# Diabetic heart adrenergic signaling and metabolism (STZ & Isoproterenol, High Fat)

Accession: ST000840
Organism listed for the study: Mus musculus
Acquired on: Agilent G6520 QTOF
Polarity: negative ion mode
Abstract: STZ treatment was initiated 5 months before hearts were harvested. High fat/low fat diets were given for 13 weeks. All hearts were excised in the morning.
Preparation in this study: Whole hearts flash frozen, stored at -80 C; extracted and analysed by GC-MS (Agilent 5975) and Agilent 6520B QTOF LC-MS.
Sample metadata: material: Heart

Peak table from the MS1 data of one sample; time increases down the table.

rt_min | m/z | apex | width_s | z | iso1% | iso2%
18.71 | 318.155 | 6.9e2 | 16 | - | - | -
18.73 | 585.083 | 1.6e3 | 10 | - | - | -
18.73 | 336.909 | 1.5e3 | 8 | - | - | -
18.73 | 491.275 | 1.0e3 | 20 | - | - | -
18.73 | 504.310 | 8.6e2 | 4 | - | - | -
18.73 | 138.000 | 8.0e2 | 9 | - | - | -
18.73 | 197.969 | 7.8e2 | 9 | - | - | -
18.74 | 450.323 | 1.2e3 | 6 | - | - | -
18.74 | 116.969 | 1.0e3 | 12 | - | - | -
18.74 | 318.984 | 9.5e2 | 15 | - | - | -
18.74 | 247.056 | 9.2e2 | 8 | - | - | -
18.74 | 155.956 | 8.8e2 | 13 | - | - | -
18.74 | 190.981 | 8.3e2 | 8 | - | - | -
18.74 | 444.250 | 8.2e2 | 17 | - | - | -
18.74 | 470.263 | 6.9e2 | 8 | - | - | -
18.76 | 136.992 | 1.4e3 | 12 | - | - | -
18.76 | 316.975 | 1.2e3 | 9 | - | - | -
18.76 | 488.296 | 1.1e3 | 8 | - | - | -
18.76 | 257.935 | 1.0e3 | 11 | - | - | -
18.76 | 74.032 | 9.8e2 | 12 | - | - | -
18.76 | 617.353 | 7.7e2 | 30 | - | - | -
18.78 | 174.976 | 1.3e3 | 5 | - | - | -
18.78 | 278.048 | 1.1e3 | 8 | - | - | -
18.78 | 367.095 | 8.2e2 | 13 | - | - | -
18.78 | 365.239 | 7.2e2 | 14 | - | - | -
18.79 | 73.000 | 9.7e2 | 13 | - | - | -
18.79 | 386.978 | 8.1e2 | 9 | - | - | -
18.81 | 238.998 | 1.4e3 | 12 | - | - | -
18.81 | 515.296 | 7.5e2 | 10 | - | - | -
18.83 | 241.013 | 1.0e3 | 11 | - | - | -
18.83 | 255.242 | 9.7e2 | 12 | - | - | -
18.83 | 504.303 | 8.5e2 | 4 | - | - | -
18.84 | 718.131 | 1.3e3 | 11 | 1 | 33 | -
18.84 | 283.272 | 7.9e2 | 5 | - | - | -
18.86 | 122.975 | 1.4e3 | 16 | - | - | -
18.86 | 156.955 | 1.1e3 | 12 | - | - | -
18.86 | 445.288 | 7.2e2 | 6 | - | - | -
18.86 | 532.315 | 7.1e2 | 11 | 1 | 51 | -
18.88 | 635.366 | 9.0e2 | 13 | - | - | -
18.89 | 462.280 | 1.4e3 | 23 | - | - | -
